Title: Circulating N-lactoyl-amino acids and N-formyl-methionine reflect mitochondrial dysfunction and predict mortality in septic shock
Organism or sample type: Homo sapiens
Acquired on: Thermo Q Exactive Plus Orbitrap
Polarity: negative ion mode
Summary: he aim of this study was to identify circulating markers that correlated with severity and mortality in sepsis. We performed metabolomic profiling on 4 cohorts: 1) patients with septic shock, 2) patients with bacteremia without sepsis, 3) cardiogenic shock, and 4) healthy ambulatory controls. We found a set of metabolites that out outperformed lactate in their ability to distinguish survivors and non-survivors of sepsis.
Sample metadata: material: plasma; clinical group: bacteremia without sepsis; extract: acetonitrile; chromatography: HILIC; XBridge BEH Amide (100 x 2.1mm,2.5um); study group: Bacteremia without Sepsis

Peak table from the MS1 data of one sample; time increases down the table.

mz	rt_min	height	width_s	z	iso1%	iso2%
121.014	2.57	4.2e4	10	-	-	-
213.056	2.57	3.7e4	23	-	-	-
242.104	2.57	3.5e4	11	-	-	-
196.025	2.57	3.2e4	6	-	-	-
127.077	2.57	2.9e4	14	-	-	-
152.072	2.57	2.8e4	22	-	-	-
232.029	2.59	7.0e5	11	1	10	-
514.285	2.59	6.1e5	12	1	31	5
196.994	2.59	4.0e5	10	-	-	-
256.115	2.59	3.2e5	10	2	26	-
204.971	2.59	2.2e5	20	-	-	-
173.958	2.59	2.2e5	10	-	-	-
195.066	2.59	1.9e5	9	-	-	-
127.999	2.59	1.6e5	16	-	-	-
331.177	2.59	1.5e5	16	1	29	-
172.098	2.59	1.5e5	12	-	-	-
349.168	2.59	1.5e5	11	2	53	-
115.944	2.59	1.3e5	11	-	-	-
96.978	2.59	1.2e5	11	-	-	-
188.939	2.59	1.2e5	16	-	-	-
100.986	2.59	1.2e5	40	-	-	-
198.966	2.59	1.1e5	9	-	-	-
499.292	2.59	1.0e5	17	-	-	-
270.943	2.59	9.2e4	36	-	-	-
204.913	2.59	8.8e4	15	-	-	-
179.072	2.59	8.2e4	12	-	-	-
125.900	2.59	7.1e4	25	-	-	-
169.087	2.59	6.9e4	12	-	-	-
120.017	2.59	6.5e4	12	-	-	-
194.940	2.59	5.7e4	7	-	-	-
159.010	2.59	5.7e4	12	-	-	-
279.989	2.59	5.7e4	9	-	-	-
187.055	2.59	4.9e4	11	-	-	-
220.887	2.59	4.2e4	35	-	-	-
100.988	2.59	4.1e4	11	-	-	-
180.952	2.59	4.1e4	36	-	-	-
214.940	2.59	4.0e4	10	-	-	-
444.276	2.59	3.9e4	14	-	-	-
319.140	2.59	3.7e4	20	-	-	-
175.025	2.59	3.6e4	11	-	-	-
112.015	2.59	3.3e4	13	-	-	-
297.171	2.59	3.1e4	27	-	-	-
103.004	2.61	7.5e5	21	1	5	-
265.145	2.61	2.2e5	10	1	21	-
202.109	2.61	2.0e5	12	-	-	-
470.289	2.61	1.5e5	21	1	29	-
289.617	2.61	1.5e5	9	2	28	-
112.004	2.61	1.4e5	11	-	-	-
143.035	2.61	1.4e5	14	-	-	-
158.950	2.61	1.3e5	11	-	-	-
262.621	2.61	1.2e5	9	-	-	-
183.061	2.61	1.0e5	19	-	-	-
180.034	2.61	9.9e4	9	-	-	-
97.030	2.61	8.8e4	14	-	-	-
220.945	2.61	8.6e4	14	-	-	-
170.082	2.61	8.5e4	10	-	-	-
89.043	2.61	7.8e4	19	-	-	-
228.932	2.61	7.5e4	19	-	-	-
505.110	2.61	7.5e4	12	-	-	-
226.055	2.61	6.7e4	14	-	-	-
203.129	2.61	5.9e4	21	-	-	-
144.067	2.61	5.7e4	15	-	-	-
122.967	2.61	5.5e4	39	-	-	-
187.098	2.61	5.4e4	24	-	-	-
142.996	2.61	4.6e4	17	-	-	-
286.917	2.61	4.3e4	12	-	-	-
96.985	2.61	4.0e4	5	-	-	-
192.958	2.61	3.9e4	8	-	-	-
241.120	2.61	3.9e4	20	-	-	-
367.107	2.61	3.8e4	10	-	-	-
116.063	2.61	3.8e4	12	-	-	-
81.991	2.61	3.3e4	6	-	-	-
98.952	2.61	3.0e4	13	-	-	-
113.025	2.63	6.8e5	27	1	8	-
230.049	2.63	2.7e5	11	-	-	-
117.050	2.63	2.5e5	17	-	-	-
85.030	2.63	2.3e5	49	-	-	-
293.176	2.63	2.2e5	16	1	20	-
84.009	2.63	2.1e5	39	-	-	-
139.007	2.63	1.5e5	14	-	-	-
189.113	2.63	1.4e5	11	-	-	-
216.034	2.63	1.3e5	12	-	-	-
530.310	2.63	1.2e5	21	1	32	-
164.978	2.63	1.1e5	21	-	-	-
223.098	2.63	8.7e4	21	-	-	-
171.066	2.63	8.6e4	16	-	-	-
391.042	2.63	7.1e4	9	-	-	-
166.051	2.63	6.5e4	14	-	-	-
201.113	2.63	5.9e4	12	-	-	-
162.960	2.63	5.9e4	20	-	-	-
161.056	2.63	5.7e4	12	-	-	-
99.926	2.63	5.1e4	21	-	-	-
120.020	2.63	5.0e4	16	-	-	-
237.062	2.63	4.6e4	29	-	-	-
243.082	2.63	4.3e4	11	-	-	-
513.238	2.63	4.1e4	9	-	-	-
236.971	2.63	3.9e4	92	-	-	-
323.019	2.63	3.9e4	14	-	-	-
358.087	2.63	3.9e4	9	-	-	-
353.114	2.63	3.7e4	6	-	-	-
